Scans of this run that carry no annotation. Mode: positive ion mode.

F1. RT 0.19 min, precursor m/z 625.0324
Product m/z	intensity
477.9897	4
540.0057	11
622.0289	100
623.0320	18

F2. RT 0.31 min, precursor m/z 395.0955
Product m/z	intensity
84.0452	26
130.0503	100
131.0520	6
136.0729	9
156.0733	5
187.0640	10
220.0612	7
220.1215	6
230.1738	6
234.0807	6
393.1754	7
395.0945	64

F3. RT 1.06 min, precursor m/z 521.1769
Product m/z	intensity
139.0833	4
163.0379	24
167.0814	100
168.0839	17
181.0953	7
216.0644	8
273.1240	51
274.1265	11
301.1199	13
302.1175	6
329.1032	5
337.0903	9
347.1238	43
348.1282	14
518.2042	5
519.1833	7
521.1784	17

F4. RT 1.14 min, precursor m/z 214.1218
Product m/z	intensity
105.0714	6
107.0723	22
144.0778	8
149.0578	6
152.0712	7
153.0534	5
156.0810	8
172.0956	5
183.0675	6
184.0754	53
186.0889	10
198.0876	6
199.0998	100
200.1040	9
201.0787	12
214.1215	77

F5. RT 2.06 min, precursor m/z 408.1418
Product m/z	intensity
138.0665	11
144.0377	14
153.0426	11
166.0453	22
175.0503	14
194.0798	14
195.0875	60
196.0494	8
204.0622	27
210.0755	9
217.0696	48
223.0672	19
232.0721	96
235.0799	10
241.0767	100
269.0563	11
287.0680	15
320.1076	30

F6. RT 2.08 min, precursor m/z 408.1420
Product m/z	intensity
138.0655	9
144.0372	13
153.0419	12
166.0452	25
175.0502	19
194.0801	9
195.0882	53
204.0625	21
210.0770	9
217.0697	52
223.0670	18
232.0726	100
235.0798	11
241.0771	90
269.0552	11
273.0511	9
287.0664	14
320.1073	36

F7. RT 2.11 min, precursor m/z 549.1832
Product m/z	intensity
138.0660	5
163.0390	24
195.0876	100
196.0906	11

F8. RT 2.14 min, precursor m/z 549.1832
Product m/z	intensity
138.0660	5
163.0390	23
195.0877	100
196.0907	11

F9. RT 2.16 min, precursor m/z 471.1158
Product m/z	intensity
84.9609	12
117.0338	5
135.0450	7
138.0676	8
145.0273	11
163.0391	100
164.0443	8
195.0883	78
213.0080	5
231.0187	9
273.0287	14
297.0497	10
315.0607	6
411.0612	11
429.0677	16
430.0756	5
469.1564	7
469.1886	5

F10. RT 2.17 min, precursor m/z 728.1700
Product m/z	intensity
163.0388	26
195.0876	11
377.0845	100
378.0877	12

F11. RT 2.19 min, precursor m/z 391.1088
Product m/z	intensity
138.0662	20
163.0387	11
195.0873	100
196.0900	7

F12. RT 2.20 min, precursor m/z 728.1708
Product m/z	intensity
163.0385	19
195.0871	14
377.0848	100
378.0872	10

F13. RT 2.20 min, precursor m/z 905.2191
Product m/z	intensity
163.0387	43
164.0417	7
195.0866	100
196.0906	9
217.0709	6
255.0676	4
283.0593	13
289.1538	4
301.0684	5
325.0726	16
343.0838	8
374.0763	18
517.1327	27
551.1313	22
551.6257	7
552.1325	10
585.1051	8
747.1381	7

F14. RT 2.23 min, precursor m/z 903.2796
Product m/z	intensity
138.0647	6
163.0388	31
195.0877	100
196.0883	8
217.0684	5
283.0574	9
301.0714	6
325.0695	4
343.0767	8
374.0705	5
377.0855	4
499.1263	6
517.1347	12
551.1381	26
552.1404	9
765.1490	4

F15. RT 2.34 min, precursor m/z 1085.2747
Product m/z	intensity
163.0388	11
377.0844	100
378.0883	17
747.1389	5

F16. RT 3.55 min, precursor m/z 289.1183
Product m/z	intensity
213.1022	9
215.0803	4
229.0971	100
230.1036	50
231.1080	5
243.1109	10
244.1214	6
289.1194	28

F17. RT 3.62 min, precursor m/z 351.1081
Product m/z	intensity
111.0440	6
117.0314	6
145.0291	45
149.0602	11
149.1058	5
171.0800	4
174.0935	4
176.0711	5
177.0544	100
178.0566	14
195.0638	8
218.1210	4
225.1265	4
275.0983	4
290.1237	5
307.1400	4
349.1263	5
349.1531	10

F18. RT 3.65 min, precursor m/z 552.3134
Product m/z	intensity
86.0982	10
110.0712	8
120.0815	6
163.0384	19
166.0939	6
177.0534	8
183.1126	7
184.1086	100
185.1082	10
229.1289	13
267.1484	18
295.1405	8
297.0769	6
549.1878	9
549.2966	9
550.2000	28
550.2376	25
550.3236	8

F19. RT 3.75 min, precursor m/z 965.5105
Product m/z	intensity
145.0499	5
229.1220	4
239.1793	7
285.1850	100
286.1885	22
303.1954	46
304.1987	11

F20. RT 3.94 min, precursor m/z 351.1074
Product m/z	intensity
117.0338	17
118.0380	5
120.0829	5
122.0595	6
145.0280	61
149.0604	13
177.0547	100
178.0596	6
181.1680	6
190.0912	4
207.1102	4
215.0704	5
265.0823	5
273.0990	4
349.1289	5
349.1569	5

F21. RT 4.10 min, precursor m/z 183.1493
Product m/z	intensity
72.0821	100
137.0708	75
138.0752	10
151.0875	13
152.0945	30
153.0982	7
181.1336	6

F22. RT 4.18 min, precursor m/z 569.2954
Product m/z	intensity
136.0742	5
152.1062	17
153.1083	4
163.0386	5
179.1157	5
180.1020	11
184.1047	4
259.1078	9
260.1137	4
269.0973	5
321.1417	6
456.2140	14
566.2018	8
566.2409	13
566.2863	7
567.2114	9
567.2590	11
569.2977	100

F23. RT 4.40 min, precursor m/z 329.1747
Product m/z	intensity
91.0546	16
123.0436	20
131.0849	23
137.0585	28
145.0998	14
147.0451	15
161.0604	13
237.1286	18
239.0688	13
251.1058	16
251.1405	14
253.1189	19
265.1262	13
267.1382	16
269.1526	15
293.1534	28
311.1669	18
329.1748	100

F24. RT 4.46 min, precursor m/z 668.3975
Product m/z	intensity
86.0971	29
163.0395	5
199.1816	7
241.0841	5
284.1233	8
312.1198	32
313.1192	6
397.2084	72
398.2134	16
425.2036	100
426.2065	27
510.2929	8
538.2866	37
539.2919	13

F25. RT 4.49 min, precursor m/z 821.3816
Product m/z	intensity
120.0809	68
163.0392	26
177.1023	26
295.1378	31
295.1630	28
323.1357	61
380.1568	100
381.1557	19
490.2623	21
499.2277	61
500.2333	30
527.2254	46
528.2305	21
640.3054	18
818.2794	14
819.3207	14
819.3635	17
821.3769	18

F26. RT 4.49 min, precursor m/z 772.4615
Product m/z	intensity
120.0824	5
163.0392	8
236.1050	4
290.1508	4
403.2308	9
423.1599	5
431.2235	5
490.2639	6
659.3879	6
769.2335	5
769.2761	9
769.3182	10
769.3851	7
770.2682	9
770.3045	10
770.3652	13
770.4798	10
772.4589	100

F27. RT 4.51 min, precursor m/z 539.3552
Product m/z	intensity
86.0971	100
87.1000	5
131.1178	4
155.0816	8
183.0766	8
199.1808	18
227.1753	9
268.1648	26
269.1675	4
296.1609	58
297.1625	9
381.2498	42
382.2523	10
409.2448	50
410.2480	12

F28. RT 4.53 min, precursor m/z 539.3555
Product m/z	intensity
86.0972	100
120.0796	8
155.0818	12
163.0356	7
183.0766	9
199.1811	20
268.1658	24
296.1606	51
297.1639	12
351.0828	7
381.2482	33
382.2537	9
409.2450	39
410.2487	8
536.2176	9
536.2939	9
537.2265	10
537.2612	10

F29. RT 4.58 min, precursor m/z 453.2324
Product m/z	intensity
84.0446	8
86.0977	18
120.0828	9
137.0584	11
139.0379	6
155.1159	8
163.0403	8
195.0843	7
197.1280	100
198.1281	13
225.1216	22
296.1976	6
407.2369	7
450.1848	9
450.2238	9
451.1496	7
451.1850	10
451.2269	7

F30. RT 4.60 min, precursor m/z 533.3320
Product m/z	intensity
120.0800	10
137.0605	6
147.0435	6
163.0390	9
166.1222	32
167.1223	6
177.0521	8
183.1499	12
194.1176	30
195.0896	7
209.1274	11
211.1439	8
217.0947	6
420.2481	10
530.2125	9
531.1731	9
531.2151	14
533.3321	100

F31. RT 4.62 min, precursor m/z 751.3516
Product m/z	intensity
120.0815	3
136.0793	1
155.0801	1
163.0378	3
184.1134	1
247.1187	2
393.1579	1
431.1622	1
449.1622	2
491.2455	2
494.2166	2
748.2591	3
748.3723	2
748.4349	3
749.2476	3
749.3010	4
749.3820	4
751.3507	100

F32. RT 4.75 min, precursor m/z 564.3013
Product m/z	intensity
70.0659	7
120.0797	10
151.1233	27
188.0733	6
195.0901	5
207.1126	100
208.1137	15
211.1444	8
227.1062	6
245.1135	86
246.1171	9
280.1346	6
358.1983	41
359.2032	7
561.2391	8
562.2085	12
562.2524	14
562.3187	13

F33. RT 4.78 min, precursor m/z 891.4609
Product m/z	intensity
86.0968	5
120.0810	19
199.1076	14
227.1027	51
228.1046	9
340.1871	6
362.1705	9
372.1906	23
373.2018	5
390.1655	26
391.1706	6
407.1925	100
408.1969	23
457.2800	10
485.2767	17
486.2761	5
711.3707	8
889.5298	8

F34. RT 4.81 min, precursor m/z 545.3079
Product m/z	intensity
151.1221	27
152.1226	4
191.0728	5
207.1128	100
208.1164	16
226.1192	48
227.1205	9
292.2016	5
339.2017	14
543.2055	4
543.2493	5

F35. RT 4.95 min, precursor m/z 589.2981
Product m/z	intensity
110.0732	3
120.0809	6
124.0364	3
159.0949	2
226.1190	4
263.1053	2
287.1074	4
300.1473	2
329.1754	3
358.1703	3
397.1248	2
547.2210	2
586.2108	3
586.2845	3
587.1917	3
587.2357	4
587.2830	4
589.2988	100

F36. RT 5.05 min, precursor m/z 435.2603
Product m/z	intensity
151.1235	37
152.1266	5
179.1181	8
207.1125	100
208.1155	12
229.1546	4
292.2031	7
335.1949	7

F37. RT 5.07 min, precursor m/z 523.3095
Product m/z	intensity
86.0975	4
120.0832	5
195.0853	6
251.1378	5
297.1428	26
298.1470	7
300.1134	4
364.2210	11
392.1913	4
410.2257	91
411.2287	23
460.2277	4
520.1967	4
521.1897	4
521.2551	5
523.3097	100

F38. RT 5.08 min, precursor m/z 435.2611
Product m/z	intensity
151.1232	36
179.1180	12
207.1127	100
208.1159	14
222.1105	20
229.1586	4
292.2019	7
335.1952	55
336.1955	11
372.1930	7
435.2641	10

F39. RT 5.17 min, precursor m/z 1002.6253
Product m/z	intensity
136.0759	1
180.1005	2
293.1854	4
364.2583	2
392.2549	1
475.2994	1
493.3062	1
574.3578	2
592.3729	2
643.3793	1
663.4015	2
687.4008	1
871.5285	2
999.2763	1
1000.3503	2
1000.4417	1
1000.5332	1
1002.6228	100

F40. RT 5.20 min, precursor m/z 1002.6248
Product m/z	intensity
152.1073	1
180.1023	1
390.2398	3
392.2527	1
487.2880	1
489.3067	3
572.3422	2
590.3561	3
671.4097	3
687.4033	1
689.4177	3
690.4240	1
760.4608	6
761.4683	3
873.5469	2
874.5598	2
1000.6102	1
1002.6238	100

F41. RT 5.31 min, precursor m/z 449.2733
Product m/z	intensity
107.0517	4
120.0831	4
149.0612	4
163.0395	5
163.0771	4
165.1380	33
179.1146	5
193.1343	7
195.0852	5
207.1140	7
221.1282	100
222.1332	12
266.1848	4
447.1519	5
449.2740	80

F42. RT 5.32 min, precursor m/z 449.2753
Product m/z	intensity
120.0824	12
149.0601	6
163.0348	8
165.1388	41
188.0692	7
193.1356	9
195.0831	11
221.1275	100
222.1317	17
228.1022	7
229.1535	7
249.1949	8
260.0893	7
269.1432	6
306.2196	7
446.1499	7
447.2104	6
449.2725	45

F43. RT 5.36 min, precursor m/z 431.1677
Product m/z	intensity
130.0648	5
147.0440	33
237.0858	8
239.1051	7
245.1106	17
265.0874	7
271.1229	23
272.1018	6
272.1281	8
299.1153	13
316.1461	8
328.1454	75
329.1476	19
340.1142	22
341.1231	7
343.1453	9
429.1722	8
431.1712	100

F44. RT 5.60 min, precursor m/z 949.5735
Product m/z	intensity
263.1736	3
264.1743	2
291.1658	2
309.2173	4
320.1637	2
437.2687	1
517.3426	2
519.3556	1
520.3257	2
521.2933	2
602.4342	2
603.4402	1
630.4261	6
631.4313	3
632.4337	2
802.5048	3
947.5977	2
949.5742	100

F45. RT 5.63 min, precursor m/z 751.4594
Product m/z	intensity
86.0975	4
136.0776	4
217.1345	3
229.1546	5
522.2725	3
525.2865	3
560.2190	3
592.3644	3
638.3723	13
639.3783	7
747.4627	6
748.3262	3
748.3845	5
748.4644	36
749.2644	3
749.4178	4
749.4673	12
751.4571	100

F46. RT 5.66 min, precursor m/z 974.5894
Product m/z	intensity
136.0788	3
501.2825	3
971.4108	3
971.4911	3
972.5033	4
974.5889	100

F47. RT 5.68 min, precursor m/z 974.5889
Product m/z	intensity
120.0808	1
227.1058	1
367.2313	1
462.2917	1
861.5081	3
862.5154	1
971.4796	1
974.5894	100

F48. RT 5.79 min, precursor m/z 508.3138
Product m/z	intensity
86.0969	8
150.0902	6
180.1487	8
208.1452	14
236.1383	70
237.1447	10
247.1408	7
264.1347	28
265.1388	9
282.0822	6
299.1956	9
349.2241	100
350.2214	20
377.2154	10
395.2231	11
506.2144	7
506.2600	6
508.3102	42

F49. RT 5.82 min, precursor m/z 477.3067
Product m/z	intensity
116.0689	7
120.0799	5
122.0954	40
138.1256	6
167.1550	7
182.1184	5
191.1545	12
219.1151	6
219.1484	100
220.1551	11
221.1572	6
223.1435	25
247.1444	26
475.1726	5
475.2453	4
475.2884	7

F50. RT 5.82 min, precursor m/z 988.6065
Product m/z	intensity
320.1643	3
440.2816	6
608.2435	3
985.4804	3
988.6067	100

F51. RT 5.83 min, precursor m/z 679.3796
Product m/z	intensity
188.0675	10
217.1294	9
229.1536	66
230.1563	13
279.1665	10
307.1668	14
382.1721	19
422.2005	14
450.2043	10
454.2260	13
468.2148	12
495.2586	37
496.2593	10
565.2628	100
566.2663	30
567.2802	12
676.3078	11
677.3480	17

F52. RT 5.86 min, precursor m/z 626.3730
Product m/z	intensity
541.0076	11
622.0287	5
623.0316	100
624.0333	25

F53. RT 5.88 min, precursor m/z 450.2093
Product m/z	intensity
105.0701	21
120.0801	5
133.0668	5
146.0647	5
161.1341	6
182.1167	5
188.1437	45
206.1520	7
259.1470	5
270.1486	6
330.1701	19
390.1896	62
391.1934	17
450.2113	100

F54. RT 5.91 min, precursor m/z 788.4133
Product m/z	intensity
476.2721	3
717.3804	13
718.3925	5
785.3044	3
785.3542	3
786.3550	3
786.4457	3
788.4182	100

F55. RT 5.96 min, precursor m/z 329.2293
Product m/z	intensity
152.0944	5
179.1207	10
181.1317	19
329.2310	100

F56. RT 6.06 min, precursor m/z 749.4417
Product m/z	intensity
86.0961	1
338.2062	1
437.1954	1
523.2708	3
538.3268	1
590.3537	3
591.3555	1
592.3268	1
636.3575	15
637.3596	5
638.3646	1
705.4119	2
731.4282	1
747.3727	1
749.4421	100

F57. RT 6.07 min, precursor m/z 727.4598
Product m/z	intensity
72.0823	7
86.0956	6
157.1348	9
185.1277	10
245.1856	11
285.1832	7
295.1650	32
296.1683	6
313.1761	58
314.1786	12
384.2509	18
394.2340	80
395.2362	20
412.2444	100
413.2477	29
483.2807	97
484.2834	27
596.3647	6

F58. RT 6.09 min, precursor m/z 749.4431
Product m/z	intensity
207.1497	1
477.2744	2
523.2772	4
590.3541	3
591.3570	1
618.3491	2
636.3558	21
637.3695	8
705.4228	3
706.4215	1
747.3780	2
747.4364	2
749.4433	100

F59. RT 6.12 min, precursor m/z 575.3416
Product m/z	intensity
86.0974	4
253.1513	3
333.2122	3
350.2020	4
379.2185	7
432.2799	10
478.2845	14
479.2944	6
573.2356	2
573.2892	3
573.3271	3
575.3411	100

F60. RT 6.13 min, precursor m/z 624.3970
Product m/z	intensity
540.0057	11
622.0287	100

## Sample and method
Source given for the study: food metagenome
Mass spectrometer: maXis
Material: food and beverage
Extract: ethanol
Method: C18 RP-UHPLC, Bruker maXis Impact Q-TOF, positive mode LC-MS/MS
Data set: Global Foodomics dataset 3500
